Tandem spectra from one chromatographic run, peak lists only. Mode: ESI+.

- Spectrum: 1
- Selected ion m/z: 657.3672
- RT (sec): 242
657.3677 ... 100

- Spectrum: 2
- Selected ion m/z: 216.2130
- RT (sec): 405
146.1162 ... 100
102.0906 ... 77
118.0856 ... 60
207.1704 ... 19
128.1082 ... 12
103.0948 ... 10
147.1185 ... 8
100.0751 ... 8
189.1596 ... 5
119.0896 ... 5
130.1185 ... 4

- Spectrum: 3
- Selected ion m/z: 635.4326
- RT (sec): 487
635.4336 ... 100
553.2994 ... 8
552.3179 ... 6
177.1122 ... 5
339.1560 ... 5

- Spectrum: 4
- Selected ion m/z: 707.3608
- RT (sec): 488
707.3616 ... 100
587.4093 ... 6
133.0858 ... 6
606.4230 ... 6
607.4315 ... 5

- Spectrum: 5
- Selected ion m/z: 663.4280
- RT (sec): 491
663.4298 ... 100
663.3372 ... 18

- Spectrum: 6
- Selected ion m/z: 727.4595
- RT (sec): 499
727.4590 ... 100

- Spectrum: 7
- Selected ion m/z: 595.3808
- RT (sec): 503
595.3799 ... 100
509.2691 ... 2

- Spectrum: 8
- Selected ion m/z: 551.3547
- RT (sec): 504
551.3549 ... 100
465.2477 ... 4

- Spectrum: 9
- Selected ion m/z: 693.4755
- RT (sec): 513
693.4769 ... 100

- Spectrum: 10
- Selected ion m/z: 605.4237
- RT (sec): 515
605.4232 ... 100

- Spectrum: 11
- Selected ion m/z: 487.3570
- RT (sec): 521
487.3561 ... 100
429.3209 ... 19

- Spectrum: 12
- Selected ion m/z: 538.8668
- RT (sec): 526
340.3200 ... 100
133.0844 ... 94
177.1125 ... 67
525.2967 ... 62
283.2588 ... 57
144.0753 ... 52
419.2284 ... 44
134.0877 ... 40
413.2794 ... 38
166.0890 ... 35
341.3214 ... 30

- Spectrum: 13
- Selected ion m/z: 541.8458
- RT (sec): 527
541.8434 ... 100
340.3183 ... 20
177.1130 ... 13
341.3279 ... 10
283.2633 ... 9
123.1138 ... 8
102.0901 ... 8
133.0853 ... 8

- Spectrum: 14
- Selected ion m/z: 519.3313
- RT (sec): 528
519.3303 ... 100
517.3682 ... 14
177.1129 ... 8
333.1845 ... 7
166.0864 ... 6
375.2079 ... 6
133.0836 ... 6
162.9859 ... 6
435.2245 ... 5
377.2063 ... 5
378.2167 ... 5
144.0750 ... 5
233.0725 ... 4
334.1937 ... 4
419.2176 ... 4

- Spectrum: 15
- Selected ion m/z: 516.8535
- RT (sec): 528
133.0859 ... 100
144.0741 ... 74
177.1100 ... 74
333.1874 ... 62
221.1352 ... 59
377.2126 ... 53
166.0876 ... 48
289.1579 ... 42
188.1030 ... 31

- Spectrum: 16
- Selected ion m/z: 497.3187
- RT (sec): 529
497.3171 ... 100
133.0836 ... 11
494.8104 ... 10
177.1109 ... 10
144.0741 ... 7
495.3108 ... 7
419.2271 ... 6
188.0948 ... 5
494.3156 ... 5
166.0906 ... 5
333.1895 ... 5
481.2561 ... 4
377.2144 ... 4
375.2041 ... 4
427.1986 ... 4
334.1976 ... 3
378.2152 ... 3
457.3083 ... 3

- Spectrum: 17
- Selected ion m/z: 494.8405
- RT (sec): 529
133.0867 ... 100
177.1110 ... 82
144.0753 ... 59
333.1893 ... 50
188.1026 ... 50
289.1614 ... 36
377.2160 ... 34
166.0861 ... 32
124.0798 ... 27
221.1330 ... 26
427.2129 ... 26
421.2388 ... 23
481.2576 ... 21

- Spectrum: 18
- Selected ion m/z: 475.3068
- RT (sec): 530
475.3044 ... 100
133.0850 ... 12
473.3447 ... 12
177.1106 ... 8
437.2442 ... 6
472.7970 ... 5
311.2946 ... 5
377.2201 ... 5
144.0773 ... 5
378.2213 ... 5
333.1859 ... 4

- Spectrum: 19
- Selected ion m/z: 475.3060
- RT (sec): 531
475.3068 ... 100
144.0788 ... 9
472.7995 ... 9
133.0858 ... 8
472.2938 ... 8
473.3437 ... 7
177.1110 ... 7
377.2132 ... 7
333.1885 ... 6
463.2471 ... 6
221.1367 ... 6
289.1616 ... 5
178.1144 ... 4
421.2427 ... 4

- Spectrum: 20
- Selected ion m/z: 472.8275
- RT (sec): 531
333.1898 ... 100
177.1107 ... 94
133.0853 ... 93
144.0774 ... 73
463.2550 ... 54
289.1627 ... 51
331.1748 ... 47
124.0799 ... 41
166.0844 ... 41
377.2139 ... 39
117.0938 ... 36

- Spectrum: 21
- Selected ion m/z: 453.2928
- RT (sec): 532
453.2917 ... 100
177.1125 ... 15
289.1603 ... 11
133.0835 ... 11
333.1863 ... 10
144.0734 ... 9
451.2864 ... 8
233.0621 ... 7

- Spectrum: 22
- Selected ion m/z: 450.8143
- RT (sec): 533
177.1109 ... 100
377.2172 ... 89
133.0819 ... 80
124.0808 ... 77
333.1896 ... 57
399.2734 ... 56

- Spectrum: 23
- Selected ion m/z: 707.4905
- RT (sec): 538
707.4907 ... 100

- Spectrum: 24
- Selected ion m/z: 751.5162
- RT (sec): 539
751.5138 ... 100

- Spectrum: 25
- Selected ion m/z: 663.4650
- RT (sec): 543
663.4656 ... 100
133.0890 ... 1

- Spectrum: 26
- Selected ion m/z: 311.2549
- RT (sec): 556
311.2568 ... 100

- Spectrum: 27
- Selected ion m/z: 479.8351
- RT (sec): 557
133.0854 ... 100
177.1106 ... 79
166.0868 ... 61
377.2125 ... 54
283.1765 ... 43
333.1853 ... 43
457.2977 ... 37
178.1124 ... 35
144.0754 ... 35

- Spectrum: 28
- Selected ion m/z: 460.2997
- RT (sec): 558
460.3002 ... 100
333.1878 ... 10
309.1919 ... 9
133.0842 ... 8
377.2094 ... 8
437.2313 ... 8

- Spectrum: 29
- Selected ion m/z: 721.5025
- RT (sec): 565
721.5057 ... 100
177.1142 ... 1

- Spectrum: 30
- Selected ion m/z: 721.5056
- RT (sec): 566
721.5048 ... 100

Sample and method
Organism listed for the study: Homo sapiens
Instrument: maXis
Health: asthma
Material: child mattress dust
Dataset: Mattress Dust
Accession: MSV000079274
